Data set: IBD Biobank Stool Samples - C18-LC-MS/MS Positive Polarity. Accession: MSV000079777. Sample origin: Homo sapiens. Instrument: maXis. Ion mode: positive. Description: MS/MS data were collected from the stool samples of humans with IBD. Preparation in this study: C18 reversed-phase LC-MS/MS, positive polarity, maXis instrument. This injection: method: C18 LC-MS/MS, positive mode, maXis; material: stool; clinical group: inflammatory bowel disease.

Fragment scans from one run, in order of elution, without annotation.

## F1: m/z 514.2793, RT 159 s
mz           intensity
-------------------------
136.0642     1000
137.0674     140
146.0498     97
187.0920     953
187.1278     138
197.1111     255
215.1198     158
223.0878     362
251.0808     98
295.1408     155

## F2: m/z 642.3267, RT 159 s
mz           intensity
-------------------------
187.0918     1000
197.1114     240
214.1369     509
225.1034     265
242.1295     766
325.1587     806
343.1680     677
438.2340     467
441.1930     307
456.2438     250

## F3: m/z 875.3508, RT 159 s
mz           intensity
-------------------------
186.1080     671
214.1004     959
263.1162     987
313.1602     609
400.1493     416
428.1765     263
502.2187     456
613.2408     1000
614.2436     254
875.3513     340

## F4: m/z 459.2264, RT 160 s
mz           intensity
-------------------------
129.0906     512
173.1121     1000
174.1157     104
186.1059     153
197.1098     130
201.1045     162
226.0977     172
229.1335     108
242.1267     180
244.1062     113

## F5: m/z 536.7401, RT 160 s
mz           intensity
-------------------------
101.0613     906
120.0709     538
129.0902     841
131.0679     669
136.0625     466
159.0753     1000
197.1090     500
203.1189     916
228.1128     560
287.1109     688

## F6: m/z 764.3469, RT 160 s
mz           intensity
-------------------------
136.0625     714
230.0559     475
249.1375     819
258.0844     1000
292.1016     558
357.1430     680
405.1736     697
421.1331     458
534.2070     805
633.2637     515

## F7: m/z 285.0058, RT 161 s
mz           intensity
-------------------------
92.0448      148
93.0477      26
108.0391     1000
109.0419     59
130.0096     136
132.0061     57
156.0034     840
157.0057     57
157.9992     31

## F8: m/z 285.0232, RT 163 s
mz           intensity
-------------------------
92.0498      169
108.0456     1000
109.0483     60
130.0171     147
132.0142     39
156.0126     889
157.0145     49
158.0086     22

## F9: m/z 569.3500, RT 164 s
mz           intensity
-------------------------
108.0416     188
156.0074     1000
182.1234     159
183.1080     316
200.1344     771
210.1182     188
228.1279     587
229.1484     682
285.0130     764
287.0096     226

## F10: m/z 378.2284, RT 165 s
mz           intensity
-------------------------
120.0780     1000
121.0807     82
169.1282     54
172.1106     190
185.1591     81
217.1315     189
219.1428     194
233.1583     36
245.1789     51
279.1626     127

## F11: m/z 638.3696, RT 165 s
mz           intensity
-------------------------
120.0785     166
159.0872     624
183.1441     255
186.1182     286
211.1380     205
214.1132     232
215.1334     1000
221.1216     417
229.1468     201
425.2635     174

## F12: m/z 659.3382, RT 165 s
mz           intensity
-------------------------
143.1144     390
159.0866     1000
171.1084     732
228.0921     228
229.1479     438
258.1512     233
300.1462     543
316.1191     233
486.2216     325
585.2866     229

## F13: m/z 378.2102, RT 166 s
mz           intensity
-------------------------
103.0466     37
104.0456     55
120.0723     1000
121.0758     83
172.1023     191
185.1508     95
217.1213     125
219.1326     105
229.1374     82
279.1501     64

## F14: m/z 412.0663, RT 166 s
mz           intensity
-------------------------
120.0731     37
143.1062     38
156.0638     29
159.0797     46
187.1299     75
231.0402     130
314.1065     700
315.1101     139
332.1155     1000
333.1185     204

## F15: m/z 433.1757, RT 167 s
mz           intensity
-------------------------
120.0721     910
132.0702     312
143.0343     303
158.0704     216
159.0791     396
177.0889     1000
187.0708     185
205.0818     248
231.1541     256
274.0983     376

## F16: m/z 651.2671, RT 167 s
mz           intensity
-------------------------
136.0658     376
157.0853     394
183.1362     211
185.0786     639
199.1663     469
227.1584     1000
249.1411     273
298.1537     553
340.2314     269
445.2107     322

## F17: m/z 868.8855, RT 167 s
mz           intensity
-------------------------
215.1230     630
219.1325     351
227.0842     205
247.1259     1000
261.1383     184
360.1995     547
441.2014     319
507.2610     230
615.2584     307
615.7631     308

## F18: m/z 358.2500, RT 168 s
mz           intensity
-------------------------
127.0436     70
132.0945     169
172.0607     157
199.1694     1000
200.1723     111
201.1125     136
227.1619     128
245.1717     344
270.0535     96
287.0839     204

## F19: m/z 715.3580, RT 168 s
mz           intensity
-------------------------
172.0619     239
270.0570     164
287.0823     1000
355.1409     180
358.1151     204
372.1666     195
400.1594     260
443.1998     176
471.1933     320
584.2695     211

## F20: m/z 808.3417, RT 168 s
mz           intensity
-------------------------
169.0873     872
240.1570     332
263.0878     226
268.1496     582
279.1181     1000
360.1341     570
431.1675     954
502.2348     273
530.2302     722
531.2337     273

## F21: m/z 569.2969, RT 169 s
mz           intensity
-------------------------
101.0637     291
120.0733     241
156.0025     221
159.0826     215
183.1022     334
197.1160     301
211.0973     268
228.1204     298
229.1414     335
339.1469     1000

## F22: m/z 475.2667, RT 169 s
mz           intensity
-------------------------
120.0749     202
121.0781     27
183.1397     29
219.1378     126
220.1404     24
229.1433     1000
230.1455     103
247.1312     21
376.2025     22

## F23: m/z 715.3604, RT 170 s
mz           intensity
-------------------------
120.0732     198
157.1252     193
185.1188     173
270.0573     207
287.0828     1000
355.1440     176
358.1159     210
400.1609     281
471.1947     320
584.2722     169

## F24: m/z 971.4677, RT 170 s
mz           intensity
-------------------------
203.0918     334
274.1243     220
282.1644     398
470.2140     276
484.2500     930
485.2517     222
497.2460     230
769.3835     766
770.3854     423
971.4667     1000

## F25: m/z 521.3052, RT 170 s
mz           intensity
-------------------------
120.0750     91
136.0675     76
159.0825     63
182.0717     151
199.1700     1000
200.1745     138
215.1295     80
227.1627     692
228.1687     71
295.1488     226

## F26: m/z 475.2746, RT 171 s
mz           intensity
-------------------------
120.0766     307
121.0793     34
183.1424     34
219.1412     160
220.1438     20
229.1470     1000
230.1492     111
247.1346     26
376.2084     32

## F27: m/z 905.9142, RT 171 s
mz           intensity
-------------------------
159.0862     271
171.1424     434
228.1264     450
229.1100     365
246.1352     633
256.1350     472
284.1285     575
412.1822     681
529.2573     1000
530.2588     395

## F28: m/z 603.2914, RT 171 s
mz           intensity
-------------------------
130.0601     283
143.1126     534
159.0863     1000
171.1061     437
171.1419     339
228.1267     184
287.1281     407
300.1451     211
304.1539     229
343.1521     221

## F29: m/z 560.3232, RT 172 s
mz           intensity
-------------------------
120.0765     253
121.0795     39
187.1009     1000
188.1033     137
199.1721     36
233.1562     544
234.1603     92
261.1497     357
262.1523     65
300.1801     89

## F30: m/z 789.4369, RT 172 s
mz           intensity
-------------------------
266.1461     425
281.1197     475
299.1300     420
380.1869     965
398.1960     457
449.2311     845
511.2765     386
606.3503     530
624.3606     600
789.4366     1000
